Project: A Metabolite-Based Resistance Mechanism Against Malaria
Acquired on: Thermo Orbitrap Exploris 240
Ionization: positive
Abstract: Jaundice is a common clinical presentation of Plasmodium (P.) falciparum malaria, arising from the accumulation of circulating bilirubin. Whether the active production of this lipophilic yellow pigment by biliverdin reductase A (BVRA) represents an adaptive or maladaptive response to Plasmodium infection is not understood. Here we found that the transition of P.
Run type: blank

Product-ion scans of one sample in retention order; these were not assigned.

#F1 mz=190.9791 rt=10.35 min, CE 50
```text
78.448 691
78.612 590
79.670 622
83.688 633
105.963 999
123.974 658
```

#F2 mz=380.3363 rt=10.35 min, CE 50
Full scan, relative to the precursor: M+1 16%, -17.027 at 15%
```text
50.438 966
56.149 878
62.401 975
78.196 874
87.858 962
109.667 848
175.664 999
352.665 810
```

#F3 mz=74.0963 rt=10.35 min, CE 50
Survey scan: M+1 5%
```text
46.065 107
74.096 999
```

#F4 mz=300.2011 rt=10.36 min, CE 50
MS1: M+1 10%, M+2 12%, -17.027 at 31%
```text
53.055 940
91.546 999
150.252 916
```

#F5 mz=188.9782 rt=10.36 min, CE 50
```text
43.241 828
47.089 823
62.684 790
118.624 999
```

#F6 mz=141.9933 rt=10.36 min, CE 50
```text
52.378 897
53.330 924
110.622 980
118.968 999
135.626 959
```

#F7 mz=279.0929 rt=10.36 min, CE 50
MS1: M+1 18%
```text
65.562 775
89.331 577
94.980 702
100.399 648
279.092 999
```

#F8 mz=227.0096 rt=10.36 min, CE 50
```text
107.451 999
206.497 924
```

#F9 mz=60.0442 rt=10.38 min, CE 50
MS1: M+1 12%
```text
42.034 20
43.018 377
47.935 10
60.044 999
```

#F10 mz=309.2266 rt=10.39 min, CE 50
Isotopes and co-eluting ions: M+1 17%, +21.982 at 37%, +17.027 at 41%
```text
51.840 603
59.049 999
112.510 696
202.547 647
221.284 727
228.438 710
271.776 588
```

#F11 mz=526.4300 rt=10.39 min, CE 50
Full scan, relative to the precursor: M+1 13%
```text
58.207 861
64.213 842
86.054 983
107.184 937
131.622 899
472.468 999
```

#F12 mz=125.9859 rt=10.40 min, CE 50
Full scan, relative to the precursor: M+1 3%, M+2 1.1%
```text
57.921 789
66.348 623
68.661 638
82.308 712
84.960 999
```

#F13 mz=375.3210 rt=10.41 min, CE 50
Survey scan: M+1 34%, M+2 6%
```text
69.971 823
73.520 869
76.715 894
82.563 919
116.032 999
133.889 790
161.559 818
172.706 991
174.711 866
```

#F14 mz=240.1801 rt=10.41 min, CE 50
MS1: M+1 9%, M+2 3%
```text
50.916 828
95.014 906
152.842 845
188.990 999
```

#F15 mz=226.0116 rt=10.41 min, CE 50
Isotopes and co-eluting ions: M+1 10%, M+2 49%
```text
51.178 863
82.396 828
94.540 850
104.612 999
119.802 712
154.709 856
```

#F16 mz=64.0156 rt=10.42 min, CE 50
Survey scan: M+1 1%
```text
43.603 999
```

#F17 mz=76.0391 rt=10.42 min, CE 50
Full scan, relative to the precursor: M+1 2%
```text
40.702 431
76.039 999
```

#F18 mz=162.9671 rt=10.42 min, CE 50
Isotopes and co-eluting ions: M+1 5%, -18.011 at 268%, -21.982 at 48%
```text
65.877 999
93.586 864
96.029 938
```

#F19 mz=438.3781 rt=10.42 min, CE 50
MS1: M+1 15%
```text
76.920 999
161.211 902
164.087 891
179.166 907
216.949 898
421.182 921
```

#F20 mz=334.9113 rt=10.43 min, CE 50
```text
52.643 852
67.134 881
82.430 999
125.035 908
132.320 849
186.787 849
```

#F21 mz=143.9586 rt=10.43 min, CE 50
```text
54.667 249
72.081 999
128.855 291
```

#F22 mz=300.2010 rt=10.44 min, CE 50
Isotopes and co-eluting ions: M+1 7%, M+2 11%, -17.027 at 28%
```text
50.342 985
68.228 957
68.772 999
164.656 905
195.147 869
```

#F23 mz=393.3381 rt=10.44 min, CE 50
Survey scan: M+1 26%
```text
55.001 325
55.316 281
63.413 334
71.819 275
100.030 269
118.688 284
322.253 999
```

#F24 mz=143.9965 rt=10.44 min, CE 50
```text
72.081 999
75.256 392
124.390 306
131.820 361
135.379 347
```

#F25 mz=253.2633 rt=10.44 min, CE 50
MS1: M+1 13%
```text
56.764 299
58.429 293
95.006 490
116.278 331
253.263 999
```

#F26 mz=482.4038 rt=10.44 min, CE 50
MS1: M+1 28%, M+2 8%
```text
163.545 928
305.515 999
```

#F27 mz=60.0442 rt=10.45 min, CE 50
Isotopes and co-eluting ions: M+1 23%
```text
40.701 13
42.034 14
43.018 342
60.044 999
```

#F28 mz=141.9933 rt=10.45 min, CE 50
```text
49.890 572
50.877 556
112.133 587
118.968 999
130.305 640
```

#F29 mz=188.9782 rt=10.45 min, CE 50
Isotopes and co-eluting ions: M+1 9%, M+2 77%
```text
53.569 751
151.900 999
```

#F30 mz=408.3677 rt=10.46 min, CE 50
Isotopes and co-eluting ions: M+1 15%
```text
61.968 763
181.175 901
299.985 999
372.461 741
```
